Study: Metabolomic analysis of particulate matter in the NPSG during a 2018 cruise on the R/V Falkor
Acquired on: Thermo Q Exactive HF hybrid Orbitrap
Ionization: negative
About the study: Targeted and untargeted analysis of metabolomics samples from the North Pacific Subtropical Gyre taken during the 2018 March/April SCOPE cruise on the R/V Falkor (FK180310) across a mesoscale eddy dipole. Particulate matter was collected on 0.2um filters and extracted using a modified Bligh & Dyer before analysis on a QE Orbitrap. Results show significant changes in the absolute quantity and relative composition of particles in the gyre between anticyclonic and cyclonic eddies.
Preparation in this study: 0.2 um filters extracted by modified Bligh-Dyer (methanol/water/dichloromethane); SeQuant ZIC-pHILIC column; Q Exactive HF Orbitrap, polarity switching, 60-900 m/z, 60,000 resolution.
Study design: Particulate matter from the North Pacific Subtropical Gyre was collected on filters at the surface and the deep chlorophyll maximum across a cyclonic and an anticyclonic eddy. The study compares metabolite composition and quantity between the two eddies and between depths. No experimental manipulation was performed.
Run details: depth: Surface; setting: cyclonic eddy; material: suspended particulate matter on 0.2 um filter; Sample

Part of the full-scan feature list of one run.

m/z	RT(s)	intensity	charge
259.119	1101	1.3e5	-
107.037	1102	1.2e5	-
128.034	1102	8.7e4	-
184.062	1102	7.9e4	-
60.869	1103	5.6e5	-
61.017	1103	3.1e5	-
227.319	1103	1.6e5	-
143.070	1103	1.2e5	-
191.057	1104	1.2e5	-
213.073	1104	9.6e4	-
346.874	1105	2.0e5	-
61.009	1106	1.4e5	-
289.130	1106	9.4e4	-
231.088	1106	8.0e4	-
222.915	1107	4.8e5	-
286.923	1107	2.8e5	-
161.082	1107	1.2e5	-
165.077	1109	1.1e5	-
60.979	1110	1.2e5	-
259.920	1110	1.1e5	-
188.954	1111	9.7e4	-
248.922	1112	1.0e5	-
117.018	1112	8.1e4	-
61.005	1113	1.2e5	-
127.050	1114	2.1e5	-
107.024	1115	4.7e5	-
124.051	1115	4.4e5	-
69.008	1115	1.6e5	-
174.067	1115	1.2e5	-
122.035	1116	6.9e5	-
82.040	1116	4.9e5	-
66.009	1116	4.6e5	-
125.035	1116	4.1e5	-
108.019	1116	4.1e5	-
110.043	1116	1.7e5	-
96.056	1116	1.7e5	-
76.987	1116	1.6e5	-
134.071	1116	1.4e5	-
84.008	1116	1.4e5	-
84.019	1116	1.3e5	-
191.093	1116	1.0e5	-
188.057	1116	1.5e5	-
249.970	1116	1.2e5	-
116.933	1116	1.1e5	-
179.057	1116	1.1e5	-
119.060	1117	1.1e5	-
219.088	1118	1.3e5	-
89.013	1119	2.3e5	-
412.849	1119	1.5e5	-
157.015	1119	1.3e5	-
292.906	1119	1.1e5	-
294.904	1120	1.0e5	-
190.062	1120	7.4e4	-
61.009	1121	1.7e5	-
61.027	1122	2.9e5	-
121.028	1122	1.6e5	-
348.870	1122	1.1e5	-
236.915	1122	1.0e5	-
60.870	1123	5.8e5	-
61.017	1124	6.6e5	-
105.959	1125	1.1e5	-
130.040	1126	6.7e5	-
118.040	1126	6.1e5	-
157.051	1126	5.9e5	-
171.067	1126	5.8e5	-
133.051	1126	5.7e5	-
107.043	1126	5.0e5	-
175.062	1126	4.9e5	-
60.967	1126	4.3e5	-
121.040	1126	3.9e5	-
160.051	1126	3.5e5	-
147.067	1126	3.3e5	-
172.062	1126	2.7e5	-
228.089	1126	2.0e5	-
185.082	1126	2.0e5	-
215.093	1126	1.8e5	-
304.921	1126	1.4e5	-
243.100	1126	1.3e5	-
147.055	1126	9.9e4	-
289.130	1126	9.8e4	-
213.073	1126	8.9e4	-
133.040	1127	3.4e5	-
173.046	1127	2.9e5	-
190.073	1127	2.3e5	-
201.077	1127	2.0e5	-
96.056	1127	1.7e5	-
158.046	1127	1.5e5	-
119.060	1127	1.3e5	-
172.051	1127	1.0e5	-
214.081	1127	1.0e5	-
149.054	1127	9.5e4	-
204.089	1129	9.3e4	-
61.036	1130	2.6e5	-
108.056	1130	1.6e5	-
309.893	1130	8.2e4	-
189.078	1131	4.3e5	-
67.029	1131	2.5e5	-
166.061	1131	2.5e5	-
76.987	1131	1.8e5	-
188.057	1131	1.7e5	-
161.082	1131	1.6e5	-
176.046	1131	1.6e5	-
100.039	1131	1.5e5	-
199.062	1131	1.5e5	-
239.923	1131	1.4e5	-
147.030	1131	1.2e5	-
184.062	1131	1.2e5	-
165.077	1131	1.1e5	-
146.054	1131	9.1e4	-
60.974	1131	2.0e5	-
61.009	1131	1.8e5	-
400.868	1131	1.4e5	-
346.875	1131	9.8e4	-
125.899	1131	9.5e4	-
72.008	1131	8.5e4	-
60.870	1132	4.8e5	-
216.089	1132	2.7e5	-
173.082	1132	2.2e5	-
143.070	1132	1.1e5	-
112.039	1132	1.1e5	-
168.041	1132	7.2e4	-
191.093	1133	1.6e5	-
227.916	1133	1.0e5	-
146.071	1134	3.4e5	-
110.024	1134	1.2e5	-
219.088	1134	1.2e5	-
116.933	1134	1.2e5	-
226.073	1134	1.2e5	-
118.941	1134	7.6e4	-
342.879	1135	1.3e5	-
249.970	1135	1.2e5	-
286.923	1135	9.8e4	-
256.911	1138	1.6e5	-
129.091	1140	1.1e5	-
213.073	1140	1.1e5	-
339.905	1141	1.6e5	-
110.035	1142	6.4e5	-
82.040	1142	5.4e5	-
111.019	1142	4.2e5	-
99.019	1142	4.1e5	-
187.062	1142	3.7e5	-
202.073	1142	3.5e5	-
152.046	1142	3.3e5	-
96.008	1142	3.1e5	-
150.030	1142	2.6e5	-
120.019	1142	2.3e5	-
138.030	1142	2.2e5	-
137.046	1142	2.0e5	-
191.057	1142	1.9e5	-
98.035	1142	1.8e5	-
151.050	1142	1.2e5	-
72.008	1142	1.0e5	-
138.019	1142	9.7e4	-
81.045	1143	6.8e5	-
65.997	1143	6.5e5	-
66.009	1143	6.0e5	-
123.055	1143	5.7e5	-
175.062	1143	5.6e5	-
97.040	1143	5.4e5	-
124.051	1143	5.3e5	-
150.066	1143	5.2e5	-
108.019	1143	5.1e5	-
125.035	1143	4.9e5	-
98.024	1143	4.9e5	-
159.067	1143	4.8e5	-
149.046	1143	4.2e5	-
107.043	1143	4.0e5	-
121.040	1143	3.8e5	-
147.067	1143	3.8e5	-
138.066	1143	3.8e5	-
164.046	1143	3.6e5	-
137.035	1143	3.4e5	-
90.009	1143	3.3e5	-
69.008	1143	3.1e5	-
166.061	1143	2.7e5	-
116.024	1143	2.7e5	-
161.046	1143	2.7e5	-
140.046	1143	2.6e5	-
198.078	1143	2.4e5	-
139.050	1143	2.1e5	-
113.035	1143	1.9e5	-
174.067	1143	1.8e5	-
164.082	1143	1.3e5	-
394.850	1143	1.3e5	-
128.034	1143	1.1e5	-
87.019	1143	1.1e5	-
100.003	1143	9.7e4	-
61.017	1144	4.5e5	-
105.959	1144	1.1e5	-
60.967	1145	6.9e5	-
61.027	1145	2.3e5	-
247.912	1145	1.9e5	-
330.871	1145	1.3e5	-
143.070	1145	9.5e4	-
286.923	1146	1.4e5	-
60.869	1149	4.6e5	-
200.094	1149	1.1e5	-
125.899	1149	8.4e4	-
94.913	1150	1.6e5	-
154.061	1150	1.0e5	-
